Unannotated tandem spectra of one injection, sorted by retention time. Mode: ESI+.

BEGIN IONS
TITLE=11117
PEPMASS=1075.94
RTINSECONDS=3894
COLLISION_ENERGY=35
783.6224 100
795.4496 100
865.5839 88
798.3943 88
348.8138 82
END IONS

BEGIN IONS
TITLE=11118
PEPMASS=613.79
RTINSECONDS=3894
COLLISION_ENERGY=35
596.1404 100
588.5406 76
551.3954 70
570.5555 69
479.2930 65
251.2716 59
457.5559 37
453.3000 30
311.2818 30
569.8644 26
541.7048 26
535.9070 21
420.8767 17
485.9708 16
495.4224 16
490.7876 14
END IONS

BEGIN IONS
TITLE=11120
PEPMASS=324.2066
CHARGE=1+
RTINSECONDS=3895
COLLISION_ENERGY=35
268.1425 100
END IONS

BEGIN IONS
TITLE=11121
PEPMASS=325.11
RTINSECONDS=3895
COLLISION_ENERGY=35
268.1240 100
269.1608 75
307.1300 24
288.8811 17
258.9795 5
271.3022 4
144.8465 3
END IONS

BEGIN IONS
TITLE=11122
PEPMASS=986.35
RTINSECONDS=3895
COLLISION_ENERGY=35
965.0981 100
971.2993 19
944.8411 12
962.4884 11
742.4454 8
831.8156 8
736.9902 8
567.9026 4
959.6674 3
END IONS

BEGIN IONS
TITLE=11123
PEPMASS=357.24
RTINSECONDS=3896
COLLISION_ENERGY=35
339.3061 100
321.2984 12
263.3090 4
END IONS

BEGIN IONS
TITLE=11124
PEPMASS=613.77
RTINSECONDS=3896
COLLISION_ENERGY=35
612.0701 100
350.9360 97
577.0626 67
596.4598 61
439.2035 60
446.8801 55
433.8970 45
377.4423 40
433.2793 40
486.7808 33
469.0577 33
END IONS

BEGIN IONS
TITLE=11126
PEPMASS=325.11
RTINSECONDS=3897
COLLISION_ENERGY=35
268.1301 100
269.1329 52
307.1687 12
289.0199 10
212.1978 5
258.7213 3
END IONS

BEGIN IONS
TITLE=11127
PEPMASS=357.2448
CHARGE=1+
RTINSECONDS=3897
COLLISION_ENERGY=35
339.2184 100
321.1601 10
245.2492 3
END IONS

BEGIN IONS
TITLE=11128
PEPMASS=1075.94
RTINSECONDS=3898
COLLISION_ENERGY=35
1035.4392 100
1054.8330 98
886.5593 82
987.6383 13
711.2247 12
1049.0720 11
550.1423 9
852.7147 8
1036.9316 7
END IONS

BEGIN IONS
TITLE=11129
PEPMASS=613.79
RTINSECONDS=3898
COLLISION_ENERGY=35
595.4510 100
252.1129 59
501.1258 55
265.2379 52
331.0461 42
591.8727 35
441.0348 32
398.4512 30
399.0821 26
494.1170 25
356.8333 23
535.5612 15
525.3256 12
379.1737 10
END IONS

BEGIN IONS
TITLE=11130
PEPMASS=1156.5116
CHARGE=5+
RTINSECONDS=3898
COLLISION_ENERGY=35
1998.6622 100
1808.0358 29
1956.2916 16
1995.4950 11
1951.5963 9
1918.8109 8
1949.0729 8
1971.2347 8
1936.6531 7
1941.2639 7
1163.9917 7
1955.4301 6
1988.1956 6
1970.1771 6
1989.7767 5
1890.2239 5
1935.3864 5
1941.8951 5
END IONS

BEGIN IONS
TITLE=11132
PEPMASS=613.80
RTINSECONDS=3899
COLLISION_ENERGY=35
447.4155 100
599.2502 82
529.3243 79
596.2524 70
597.1126 58
478.7798 45
577.4867 40
572.1772 36
595.6291 34
559.1687 32
386.8511 30
515.5292 29
566.2216 27
504.7394 27
567.3714 25
527.3592 19
349.1514 10
512.3604 7
END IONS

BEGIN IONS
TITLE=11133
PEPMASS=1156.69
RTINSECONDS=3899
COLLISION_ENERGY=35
1133.3054 100
560.6173 78
1114.0901 62
1138.5294 39
915.4659 23
803.5367 15
1134.7402 8
END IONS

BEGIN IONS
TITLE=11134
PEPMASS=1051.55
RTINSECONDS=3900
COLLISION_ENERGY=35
908.9003 100
950.9979 69
769.2710 18
491.0970 14
1032.8514 11
952.9458 11
END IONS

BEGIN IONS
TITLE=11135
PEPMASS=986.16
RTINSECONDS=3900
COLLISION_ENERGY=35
969.8910 100
742.6104 35
800.8647 6
474.8198 6
921.6732 5
768.7751 4
END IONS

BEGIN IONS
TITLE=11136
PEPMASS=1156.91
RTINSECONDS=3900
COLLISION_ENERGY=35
1080.5841 100
1124.7883 96
1112.6395 62
1090.7977 42
776.7198 29
1095.7756 25
1104.5146 17
END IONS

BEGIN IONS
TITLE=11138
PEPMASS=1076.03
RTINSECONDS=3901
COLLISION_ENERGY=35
574.3184 100
792.2084 98
754.6291 90
668.4314 74
1030.2061 42
808.1912 30
429.0796 26
END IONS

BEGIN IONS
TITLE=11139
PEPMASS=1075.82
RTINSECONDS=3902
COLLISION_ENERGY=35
551.9412 100
863.0653 73
1039.3204 35
407.9975 18
1006.5327 16
494.4920 13
926.9653 10
503.1389 10
END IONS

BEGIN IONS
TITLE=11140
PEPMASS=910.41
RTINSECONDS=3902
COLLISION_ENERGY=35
877.8344 100
891.4440 98
871.3492 48
737.4028 13
721.3023 12
892.0601 11
884.2541 9
674.7989 7
769.1100 5
562.9153 5
748.1750 5
END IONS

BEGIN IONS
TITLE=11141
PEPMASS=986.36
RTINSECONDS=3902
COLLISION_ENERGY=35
754.6857 100
863.4619 85
825.2883 63
907.0592 38
489.8598 22
532.1228 21
896.5708 20
484.2678 13
601.4524 10
964.8044 8
661.7849 6
END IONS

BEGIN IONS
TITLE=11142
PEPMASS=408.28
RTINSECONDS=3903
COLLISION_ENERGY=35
391.2293 100
390.2600 78
359.1579 22
199.2356 17
341.3550 17
181.1151 16
337.3976 14
265.9206 13
372.6700 12
399.0222 11
269.2158 10
235.9012 10
285.0831 10
222.2333 9
323.3732 9
225.2385 9
246.1031 8
168.9830 8
END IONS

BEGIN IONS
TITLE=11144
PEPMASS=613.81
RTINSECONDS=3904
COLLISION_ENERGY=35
327.7039 100
596.2823 87
287.1366 51
575.2142 50
327.0552 48
END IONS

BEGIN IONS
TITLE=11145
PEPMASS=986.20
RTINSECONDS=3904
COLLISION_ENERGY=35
826.3002 100
576.8351 64
673.1396 45
899.0660 34
300.1015 24
731.4761 24
954.3767 23
977.7534 21
967.4778 19
775.5614 15
626.6516 14
494.3146 10
742.5648 8
925.6757 5
629.5238 5
398.1689 4
END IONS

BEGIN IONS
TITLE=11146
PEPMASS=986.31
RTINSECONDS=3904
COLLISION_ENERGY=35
576.2924 100
937.9771 73
825.2626 68
633.5378 66
629.0389 26
911.8718 25
758.2715 24
600.7457 23
660.0149 21
510.4766 18
868.5710 17
484.1722 17
664.7223 11
END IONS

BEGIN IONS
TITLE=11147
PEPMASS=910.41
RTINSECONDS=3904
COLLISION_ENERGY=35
743.7419 100
441.1942 74
881.8912 42
497.9697 19
695.5824 19
430.2513 11
600.9860 10
END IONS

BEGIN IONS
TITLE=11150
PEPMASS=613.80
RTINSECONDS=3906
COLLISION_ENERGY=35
604.9536 100
578.3212 82
180.8215 63
558.7023 45
569.6499 43
407.1469 40
298.1363 29
586.8647 29
325.2748 22
596.3710 21
357.2854 18
410.9803 16
493.2889 15
507.0729 13
END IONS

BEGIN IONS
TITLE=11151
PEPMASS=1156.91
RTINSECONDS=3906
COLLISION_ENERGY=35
806.7192 100
1139.1750 49
1138.0778 10
END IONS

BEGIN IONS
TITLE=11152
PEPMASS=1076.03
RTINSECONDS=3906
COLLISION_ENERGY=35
1035.3419 100
991.5564 33
1052.9955 33
1014.5872 32
977.4147 24
1058.0647 17
1048.2524 15
END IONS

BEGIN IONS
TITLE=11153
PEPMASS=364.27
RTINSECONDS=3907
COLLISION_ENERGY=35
305.2010 100
347.1434 82
346.3804 21
277.2374 19
203.0336 17
323.4010 13
234.9932 12
309.1786 12
333.6981 11
154.9027 11
227.1787 11
275.0844 11
272.2396 11
153.1028 10
209.0391 9
328.3400 8
159.0099 8
122.8947 7
END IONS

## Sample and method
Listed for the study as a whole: food metagenome, blank sample
Instrument: LTQ-FT (Thermo Fisher Scientific)
Run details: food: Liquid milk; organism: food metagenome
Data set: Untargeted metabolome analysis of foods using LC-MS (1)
